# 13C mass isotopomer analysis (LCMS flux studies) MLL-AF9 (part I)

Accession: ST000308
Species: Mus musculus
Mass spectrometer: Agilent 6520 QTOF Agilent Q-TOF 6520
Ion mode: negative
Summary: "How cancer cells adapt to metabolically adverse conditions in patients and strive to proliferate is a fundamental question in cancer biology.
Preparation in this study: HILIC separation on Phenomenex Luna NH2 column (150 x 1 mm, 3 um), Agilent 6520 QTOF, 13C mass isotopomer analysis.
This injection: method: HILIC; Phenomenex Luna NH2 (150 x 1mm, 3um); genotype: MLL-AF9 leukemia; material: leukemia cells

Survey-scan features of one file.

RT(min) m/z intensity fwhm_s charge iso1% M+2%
2.58 528.272 5.8e3 7 1 34 -
2.60 307.193 6.8e3 8 - - -
2.60 337.205 5.9e3 6 1 18 -
2.63 293.178 3.0e4 7 1 17 7
2.63 810.536 5.3e3 38 - - -
2.65 865.502 8.7e4 8 1 53 -
2.67 279.162 7.2e3 8 1 18 -
2.67 309.174 6.4e3 6 1 15 -
2.67 353.205 5.4e3 7 1 21 -
2.68 465.303 3.8e4 7 1 29 11
2.70 867.515 2.4e4 15 - - -
2.72 339.199 6.0e4 7 1 20 6
2.73 265.147 6.1e4 7 1 14 7
2.73 841.503 1.3e4 9 1 57 -
2.73 429.078 1.0e4 7 1 29 11
2.75 868.521 1.3e4 14 - - -
2.77 325.183 1.1e5 8 1 20 6
2.77 791.487 1.5e4 10 1 50 -
2.77 258.920 5.0e3 75 1 26 18
2.80 817.503 6.0e4 10 1 53 -
2.80 500.277 2.7e4 9 1 30 14
2.80 183.011 7.0e3 13 1 16 -
2.80 805.986 5.1e3 5 - - -
2.82 311.167 1.3e5 9 1 19 7
2.82 843.518 7.9e3 15 1 55 -
2.83 460.282 8.1e3 9 1 35 -
2.85 462.298 3.5e4 9 1 27 -
2.85 476.277 2.9e4 10 1 25 -
2.88 436.282 1.4e5 9 1 23 -
2.88 297.152 4.9e4 8 1 19 7
2.88 478.292 3.8e4 10 1 26 -
2.88 869.532 9.0e3 14 1 57 20
2.88 243.061 6.4e3 20 - - -
2.90 450.297 5.2e3 6 - - -
2.93 452.277 8.7e4 9 1 23 5
2.93 464.313 8.2e4 12 1 28 -
2.93 279.038 1.6e4 21 1 17 38
2.93 743.490 1.1e4 10 1 50 -
2.95 480.309 2.5e5 11 1 25 5
2.95 538.269 8.4e3 12 1 39 38
2.97 793.503 3.3e4 16 1 51 -
2.97 769.503 2.9e4 12 1 55 -
3.00 819.518 8.3e4 12 1 52 -
3.00 438.296 2.0e4 12 1 24 6
3.02 209.084 2.1e4 9 1 12 7
3.05 466.327 1.6e4 13 1 29 6
3.05 535.340 7.2e3 11 1 38 42
3.08 327.232 7.1e3 6 1 27 -
3.12 727.546 8.8e3 81 - - -
3.12 358.240 6.0e3 11 - - -
3.13 795.518 1.5e4 25 - - -
3.13 492.344 5.4e3 17 - - -
3.13 195.068 5.3e3 11 - - -
3.17 303.231 1.3e4 10 1 25 -
3.18 796.532 8.9e3 24 - - -
3.18 363.325 5.0e3 12 1 28 -
3.22 207.137 7.4e3 11 1 16 -
3.23 281.247 4.0e4 11 1 23 -
3.23 719.487 7.1e3 15 1 44 17
3.25 283.264 7.1e5 12 1 19 2
3.25 745.503 2.3e4 17 1 44 14
3.25 373.295 1.1e4 13 1 27 -
3.25 311.294 9.7e3 14 1 28 -
3.25 379.250 7.6e3 12 - - -
3.25 319.239 5.3e3 11 - - -
3.27 726.543 1.9e4 85 - - -
3.27 279.232 1.8e4 11 1 18 -
3.27 269.247 1.3e4 12 1 19 -
3.27 822.570 1.0e4 73 - - -
3.30 771.518 4.2e4 17 1 47 -
3.32 255.232 4.0e5 12 1 17 2
3.32 450.342 6.0e3 34 - - -
3.38 241.216 1.1e4 15 1 21 -
3.40 451.337 7.7e3 40 1 33 -
3.40 797.537 5.2e3 34 1 68 -
3.40 253.217 5.0e3 14 - - -
3.43 449.339 2.1e4 38 - - -
3.43 555.273 7.2e3 14 1 32 -
3.43 365.341 6.2e3 16 1 28 -
3.45 511.302 9.3e3 15 1 31 -
3.45 712.472 6.0e3 34 - - -
3.47 473.383 7.7e3 31 - - -
3.48 227.200 2.0e4 14 1 18 -
3.52 509.287 9.5e3 14 - - -
3.53 823.571 5.7e3 63 1 70 -
3.57 507.272 5.7e3 15 1 29 -
3.58 483.271 9.9e3 16 1 31 11
3.62 213.185 6.5e3 16 - - -
3.63 299.256 9.9e3 16 1 21 -
3.63 738.488 7.2e3 43 1 48 48
3.65 219.036 2.7e4 53 - - -
3.67 217.038 7.7e4 53 - - -
3.67 243.159 8.4e3 17 - - -
3.72 199.169 7.2e3 18 1 15 -
3.73 719.485 7.0e3 20 1 51 -
3.77 299.200 7.2e3 14 1 28 -
3.80 131.089 5.4e3 34 - - -
3.85 745.502 1.3e4 23 1 50 -
3.85 747.516 9.8e3 27 1 47 15
3.90 773.532 1.7e4 32 - - -
